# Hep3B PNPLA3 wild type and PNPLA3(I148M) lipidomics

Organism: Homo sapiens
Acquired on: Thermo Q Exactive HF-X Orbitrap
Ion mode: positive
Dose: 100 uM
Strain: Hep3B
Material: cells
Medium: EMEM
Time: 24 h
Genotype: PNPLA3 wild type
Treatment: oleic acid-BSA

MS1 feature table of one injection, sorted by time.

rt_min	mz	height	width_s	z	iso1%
15.23	798.600	5.2e6	6	1	51
15.23	972.734	5.0e6	6	1	66
15.23	361.274	4.2e6	5	1	22
15.23	274.274	3.0e6	62	-	-
15.23	287.237	2.0e6	5	-	-
15.23	627.533	1.7e6	5	-	-
15.23	584.473	1.3e6	364	-	-
15.23	269.226	1.2e6	4	-	-
15.23	512.416	1.2e6	320	-	-
15.23	537.535	1.1e6	58	-	-
15.23	700.607	1.0e6	47	-	-
15.23	246.243	8.0e5	27	-	-
15.23	703.655	6.7e5	44	-	-
15.23	630.619	6.2e5	5	-	-
15.24	1288.065	6.2e6	5	1	79
15.24	824.615	4.5e6	7	1	50
15.24	552.571	2.3e6	5	1	44
15.24	866.663	1.7e6	23	1	49
15.24	846.637	1.7e6	17	1	60
15.24	890.663	7.6e5	16	1	63
15.26	730.574	2.8e6	8	1	52
15.26	826.681	1.9e6	8	1	56
15.26	836.616	1.8e6	7	1	54
15.26	311.258	7.4e5	7	-	-
15.26	808.667	7.0e5	5	1	60
15.26	1312.064	6.8e5	4	1	109
15.27	828.648	1.6e6	21	1	51
15.27	463.448	5.5e5	5	-	-
15.29	988.729	6.1e5	7	1	54
15.30	688.587	3.1e6	7	1	49
15.30	709.517	1.0e6	7	1	51
15.32	693.543	2.4e6	7	1	54
15.33	746.661	2.5e6	24	-	-
15.33	724.605	2.1e6	29	-	-
15.33	825.687	1.7e6	18	-	-
15.33	822.600	7.6e5	7	1	57
15.35	729.661	2.5e6	23	-	-
15.35	707.606	1.7e6	29	-	-
15.35	775.660	1.5e6	23	-	-
15.35	1005.857	1.2e6	27	-	-
15.35	1028.917	1.1e6	23	-	-
15.35	271.152	9.2e5	25	-	-
15.37	749.607	1.1e6	7	1	43
15.37	744.648	9.3e5	7	-	-
15.38	352.246	7.8e5	58	-	-
15.41	669.543	2.6e6	9	1	50
15.41	664.588	2.2e6	9	-	-
15.43	780.590	6.6e6	7	1	52
15.43	774.657	5.9e6	21	-	-
15.43	802.632	5.8e6	30	1	49
15.43	946.719	2.0e6	6	1	66
15.43	685.518	1.1e6	9	1	41
15.43	1156.769	6.2e5	6	1	62
15.43	1151.814	5.8e5	6	1	81
15.44	1134.788	3.1e6	6	1	70
15.44	369.352	8.3e5	14	-	-
15.44	658.554	7.5e5	6	1	48
15.46	620.598	8.0e6	6	1	44
15.46	642.580	7.9e6	6	1	42
15.46	602.587	7.4e6	6	1	44
15.46	664.636	2.4e6	6	-	-
15.46	1265.847	2.2e6	6	1	67
15.46	656.595	7.4e5	6	-	-
15.46	1325.867	6.8e5	8	1	75
15.46	796.668	5.8e5	6	-	-
15.47	772.620	1.6e6	25	-	-
15.47	892.651	1.3e6	7	1	49
15.47	634.613	1.1e6	6	1	44
15.47	747.663	6.5e5	24	-	-
15.49	806.607	9.7e5	8	1	45
15.50	578.587	4.5e6	6	1	42
15.50	600.570	1.0e6	6	1	40
15.50	622.628	6.2e5	6	-	-
15.52	760.693	5.9e5	27	-	-
15.54	576.572	5.7e6	6	1	44
15.54	594.582	5.5e6	6	1	42
15.54	616.564	4.6e6	6	1	44
15.54	638.572	2.1e6	8	-	-
15.54	933.270	2.1e6	8	1	84
15.54	644.531	1.3e6	7	1	19
15.54	638.619	1.2e6	7	1	43
15.54	647.459	9.9e5	12	1	54
15.54	659.501	8.5e5	5	1	48
15.54	707.492	7.0e5	28	-	-
15.54	632.536	5.8e5	7	1	41
15.55	631.527	8.6e5	6	-	-
15.55	1006.861	7.7e5	36	-	-
15.55	217.105	5.8e5	41	-	-
15.60	1148.803	5.7e5	6	1	62
15.61	874.631	2.5e6	7	1	52
15.61	664.587	2.0e6	5	-	-
15.61	713.666	1.5e6	9	1	50
15.61	1054.707	7.8e5	5	1	56
15.61	262.253	7.1e5	6	-	-
15.61	742.682	6.6e5	11	-	-
15.63	669.629	5.6e6	11	1	45
15.63	686.656	4.2e6	11	1	48
15.63	972.734	3.3e6	5	1	60
15.63	610.591	1.6e6	6	1	57
15.63	771.638	1.5e6	6	-	-
15.63	1292.220	1.2e6	5	1	95
15.63	704.665	7.3e5	5	-	-
15.63	730.690	5.6e5	9	-	-
15.64	1314.202	5.0e6	5	1	92
15.64	684.569	3.7e6	6	1	42
15.64	652.623	9.9e5	6	1	45
15.64	601.472	5.5e5	18	-	-
15.66	832.662	6.7e6	6	1	57
15.66	792.671	5.1e6	6	1	57
15.66	1262.168	8.1e5	4	1	118
15.66	1478.271	5.7e5	3	-	-
15.67	576.571	5.3e6	6	1	44
15.67	848.653	5.1e6	17	1	60
15.67	822.636	2.4e6	13	1	52
15.67	595.585	2.3e6	6	1	27
15.67	649.661	2.0e6	12	1	48
15.67	1481.274	1.5e6	5	1	83
15.67	631.618	1.3e6	7	1	19
15.67	729.690	7.0e5	11	-	-
15.69	616.564	3.0e6	6	-	-
15.69	821.650	1.3e6	15	-	-
15.69	795.674	1.1e6	14	-	-
15.69	446.833	6.1e5	12	-	-
15.70	774.638	2.3e6	24	-	-
15.70	857.720	1.1e6	10	1	47
15.70	813.543	8.8e5	15	-	-
15.70	750.628	5.6e5	20	-	-
15.70	1429.241	5.4e5	3	-	-
15.72	813.774	3.2e6	15	1	59
15.72	817.696	3.0e6	15	-	-
15.72	833.160	1.2e6	10	-	-
15.72	971.640	1.1e6	11	-	-
15.72	897.635	1.1e6	11	1	51
15.72	813.826	9.6e5	16	-	-
15.72	1231.515	8.9e5	4	2	84
15.73	1648.345	1.3e6	6	1	90
15.73	203.423	6.2e5	17	-	-
15.73	796.678	5.8e5	16	-	-
15.74	806.935	2.4e6	4	-	-
15.74	820.518	2.3e6	4	-	-
15.74	1626.362	2.1e6	8	1	124
15.74	903.654	1.8e6	15	1	52
15.74	807.928	1.2e6	4	-	-
15.74	821.533	1.2e6	4	-	-
15.74	819.693	1.2e6	14	1	57
15.74	426.319	1.2e6	11	-	-
15.74	853.643	1.1e6	11	1	31
15.74	203.417	1.1e6	11	-	-
15.74	1242.005	8.9e5	8	2	142
15.74	814.570	6.8e5	13	-	-
15.74	203.668	5.8e5	12	-	-
15.76	836.169	1.2e6	8	-	-
15.76	1613.290	1.1e6	7	1	68
15.76	214.447	9.9e5	19	-	-
15.76	1231.012	5.7e5	7	-	-
15.78	748.621	4.2e6	20	1	46
15.78	796.583	1.4e6	7	1	39
15.78	916.677	1.1e6	15	1	57
15.78	822.599	1.1e6	6	1	68
15.78	1587.277	8.9e5	5	1	87
15.78	825.174	6.9e5	11	-	-
15.78	1445.208	6.0e5	10	-	-
15.79	939.847	1.5e6	9	1	65
15.79	659.597	1.3e6	8	1	57
15.79	814.125	6.2e5	10	-	-
15.79	813.875	6.2e5	4	-	-
15.81	668.593	1.8e6	7	-	-
15.81	633.580	1.1e6	8	1	52
15.81	1470.221	6.0e5	4	-	-
15.82	1122.787	4.9e6	6	1	68
15.82	1455.255	1.2e6	5	1	76
15.82	1139.813	1.2e6	6	1	60
15.82	820.507	9.5e5	9	-	-
15.82	1356.879	5.4e5	4	-	-
15.83	848.614	1.9e6	6	1	52
15.83	658.553	1.5e6	6	1	37
15.83	652.588	1.4e6	6	1	42
15.83	657.543	1.2e6	5	-	-
15.83	748.584	1.1e6	8	1	51
15.83	1144.770	8.0e5	6	1	58
15.83	1262.171	7.1e5	4	1	86
15.83	876.802	6.4e5	11	-	-
15.83	584.576	6.4e5	5	-	-
15.83	1290.137	6.1e5	4	-	-
15.83	1277.132	6.1e5	5	-	-
15.83	1365.896	5.8e5	5	-	-
15.85	664.587	4.5e6	5	-	-
15.85	669.543	2.7e6	5	1	43
15.85	664.635	2.7e6	6	-	-
15.85	690.603	2.2e6	6	1	50
15.85	872.640	1.3e6	13	1	54
15.85	695.559	1.2e6	7	1	51
15.85	775.641	1.1e6	21	-	-
15.85	685.517	1.1e6	6	1	47
15.85	647.560	7.1e5	6	1	50
15.85	341.305	6.9e5	5	-	-
15.87	806.648	3.0e6	6	1	50
15.87	766.655	2.8e6	6	1	43
15.88	631.527	1.8e6	6	1	32
15.88	626.571	1.2e6	6	1	43
15.88	339.289	8.2e5	9	-	-
15.88	1154.814	6.5e5	4	-	-
15.88	1178.814	5.9e5	5	-	-
15.88	812.668	5.6e5	20	-	-
15.91	716.618	4.6e6	5	1	59
15.91	721.574	2.1e6	5	1	51
15.91	737.547	1.3e6	5	1	31
15.92	826.664	6.4e5	13	-	-
15.97	838.630	2.6e6	19	-	-
15.97	864.646	1.8e6	17	1	57
15.97	876.646	1.1e6	5	1	83
15.97	794.170	5.9e5	14	-	-
15.97	781.247	5.7e5	12	-	-
15.99	839.700	4.4e6	19	1	59
15.99	824.652	3.8e6	18	1	57
16.01	839.634	1.2e6	22	-	-
16.01	861.683	5.6e5	11	1	56
16.03	850.669	2.9e6	21	1	49
16.03	666.638	9.2e5	4	1	48
16.04	615.580	8.7e5	11	-	-
16.06	792.637	6.2e5	16	-	-
16.07	846.624	1.3e6	34	-	-
16.07	787.737	6.5e5	18	-	-
16.09	593.598	4.2e6	11	1	40
16.09	1339.883	3.8e6	6	1	75
16.09	892.679	2.3e6	19	1	63
16.09	1356.910	2.2e6	6	1	78
16.09	1361.864	1.4e6	6	1	73
16.10	678.651	2.7e6	6	1	44
16.10	672.569	1.1e6	6	1	49
16.12	868.679	1.5e6	33	1	51
16.12	960.735	6.4e5	6	1	67
16.13	790.631	5.5e6	22	1	52
16.13	810.683	2.7e6	5	1	60
16.13	1152.798	2.6e6	6	1	69
16.13	832.664	1.8e6	6	1	46
16.13	269.226	7.8e5	5	-	-
16.13	598.592	5.7e5	8	1	61
16.15	716.622	5.7e5	6	-	-
16.18	1162.819	1.9e6	6	1	65
16.18	695.558	1.3e6	5	1	37
16.18	690.603	1.3e6	5	1	59
16.19	742.634	7.1e5	6	-	-
16.19	743.639	6.5e5	13	-	-
16.21	669.543	1.5e6	5	1	38
16.22	664.588	1.1e6	5	-	-
16.24	1027.913	1.2e6	33	1	75
16.24	813.610	7.0e5	15	-	-
16.25	730.660	1.2e6	30	-	-
16.25	813.596	7.3e5	14	-	-
16.27	747.663	7.5e5	30	-	-
16.28	819.686	1.4e6	10	1	54
16.28	493.389	6.4e5	13	-	-
16.28	642.619	5.5e5	5	-	-
16.28	857.684	5.5e5	11	1	68
16.30	792.672	4.8e6	13	1	64
16.30	797.626	2.9e6	12	1	51
16.30	766.655	2.8e6	11	1	55
16.30	630.580	2.3e6	9	1	47
16.30	608.598	2.3e6	12	1	48
16.30	771.611	2.0e6	9	1	51
16.30	1007.289	9.2e5	5	1	95
16.30	660.630	8.0e5	5	1	48
16.30	652.635	6.8e5	10	-	-
16.30	682.611	6.4e5	7	-	-
16.31	980.278	6.9e6	5	1	91
16.31	590.587	2.3e6	12	1	47
16.31	837.679	1.6e6	13	1	54
16.31	508.545	1.1e6	6	1	41
16.33	707.491	6.8e5	35	-	-
16.33	739.572	5.4e5	32	-	-
16.34	572.576	8.0e5	5	1	36
16.36	990.744	9.1e5	9	1	53
16.36	716.620	7.9e5	10	-	-
16.37	956.875	7.6e5	8	1	63
16.40	939.848	3.6e6	7	1	71
16.40	852.643	1.2e6	7	1	63
16.40	847.624	8.3e5	16	-	-
16.40	815.637	7.8e5	11	-	-
16.40	902.818	7.7e5	4	-	-
16.40	663.520	6.9e5	5	-	-
16.40	1177.830	5.8e5	5	1	92
16.40	866.663	5.5e5	19	-	-
16.42	313.273	5.4e6	5	1	21
16.42	1158.785	4.5e6	6	1	65
16.42	632.633	2.3e6	5	1	44
16.42	1118.792	2.1e6	5	1	60
16.42	650.641	8.8e5	6	1	35
16.42	1310.087	8.1e5	6	1	105
16.42	919.880	6.7e5	10	1	59
16.42	974.749	6.5e5	6	-	-
16.43	1153.830	7.5e6	5	1	72
16.43	1289.157	1.7e6	6	1	106
16.43	832.622	1.4e6	6	1	57
16.43	693.614	1.2e6	7	1	29
16.45	1315.172	3.0e6	4	1	82
16.45	649.577	2.1e6	5	1	49
16.45	1336.100	9.9e5	4	1	81
16.46	827.700	7.4e6	14	1	56
16.46	630.618	2.8e6	5	1	44
16.46	985.881	2.3e6	166	-	-
16.46	699.604	1.8e6	164	-	-
16.46	841.714	1.1e6	12	1	59
16.46	670.608	9.5e5	6	-	-
16.46	722.629	7.0e5	5	1	40
16.48	648.628	3.4e6	6	1	46
16.48	780.671	1.4e6	5	1	54
16.49	616.602	7.9e6	5	1	45
16.49	614.572	5.8e6	5	1	45
16.49	619.527	4.7e6	5	1	40
16.49	798.681	4.6e6	6	1	55
16.49	579.534	2.8e6	5	1	37
16.49	635.501	1.7e6	5	1	36
16.49	1216.065	1.3e6	5	1	74
16.49	820.661	8.3e5	7	1	52
16.51	605.550	7.0e6	5	1	44
16.51	1242.081	4.2e6	5	1	90
16.51	790.687	3.0e6	17	1	24
16.51	656.595	2.8e6	6	-	-
16.51	1263.141	1.4e6	6	1	74
16.51	830.708	1.2e6	5	1	47
16.51	1237.124	7.9e5	5	1	100
16.51	623.561	7.2e5	5	1	42
16.51	678.650	6.8e5	5	-	-
16.51	1279.149	6.7e5	5	1	102
16.51	986.885	6.7e5	128	-	-
16.51	1284.068	5.7e5	5	1	89
16.52	661.517	5.9e6	5	1	45
16.52	1268.096	5.7e6	7	1	77
16.52	965.864	8.7e5	7	1	66
16.55	732.590	8.7e5	7	1	45
16.58	826.631	8.3e5	6	1	55
16.60	697.574	8.0e5	5	1	53
16.62	692.618	1.2e6	5	1	54
16.62	760.692	6.7e5	12	-	-
16.63	580.603	2.5e6	5	1	48
16.63	758.606	1.6e6	9	1	53
16.64	684.651	8.6e5	5	-	-
16.64	850.630	5.8e5	5	1	73
16.66	1296.251	4.7e6	4	1	87
16.66	612.608	4.2e6	4	1	47
16.66	264.268	1.7e6	5	-	-
16.66	676.671	1.7e6	6	1	58
16.66	707.704	9.0e5	6	1	62
16.66	1280.256	8.2e5	4	1	97
16.66	214.450	5.9e5	4	-	-
16.66	744.697	5.6e5	50	-	-
16.67	686.585	4.9e6	6	1	52
16.67	974.750	4.6e6	5	1	56
16.67	654.612	1.8e6	6	1	41
16.67	706.682	1.5e6	5	-	-
16.67	1302.246	1.4e6	4	1	82
16.67	654.639	9.1e5	6	1	48
16.67	777.780	6.3e5	6	1	76
16.72	808.621	1.7e6	7	1	51
16.72	838.631	1.2e6	7	1	57
16.73	1011.917	2.3e6	7	1	73
16.73	989.862	1.6e6	7	1	75
16.73	1026.949	6.2e5	6	-	-
16.75	947.911	3.2e6	7	1	66
16.76	823.667	1.7e6	18	1	54
16.81	838.712	9.1e5	6	1	47
16.83	628.600	2.4e6	6	1	42
16.83	650.657	1.7e6	5	1	42
16.84	666.652	4.5e6	6	1	43
16.84	660.569	1.8e6	5	1	43
16.84	1266.201	1.1e6	5	1	80
16.84	586.592	1.1e6	5	1	54
16.84	264.269	6.4e5	4	-	-
16.84	634.613	6.3e5	5	1	39
16.86	674.645	1.4e6	6	1	54
16.86	656.634	1.1e6	6	1	43
16.86	696.626	1.0e6	7	1	52
16.86	714.690	5.9e5	7	1	58
16.87	802.635	8.7e5	6	1	64
16.87	697.661	6.3e5	7	1	47
16.87	671.559	5.6e5	5	1	57
16.89	1102.805	1.0e6	11	-	-
16.90	271.152	1.4e6	138	1	14
16.92	745.657	6.1e6	190	-	-
16.92	1054.297	3.1e6	5	1	104
16.92	730.661	1.1e6	186	-	-
16.93	850.629	7.7e5	6	1	53
16.95	636.629	8.6e5	5	-	-
16.95	1103.809	7.5e5	10	1	44
16.96	662.645	7.1e5	5	-	-
16.98	800.651	6.9e5	28	-	-
17.01	708.610	1.3e6	31	1	42
17.03	876.647	1.7e6	6	1	63
17.03	751.564	5.4e5	9	1	45
17.04	794.687	3.7e6	6	1	51
17.04	834.680	3.7e6	6	1	60
17.07	654.639	8.7e5	5	1	42
17.07	1296.252	5.4e5	5	1	86
17.09	692.667	6.8e6	5	1	49
17.09	813.685	5.2e6	15	-	-
17.09	686.586	2.7e6	6	1	45
17.09	1318.234	1.9e6	5	1	105
17.09	612.608	1.3e6	5	1	45
17.09	780.627	5.6e5	6	1	42
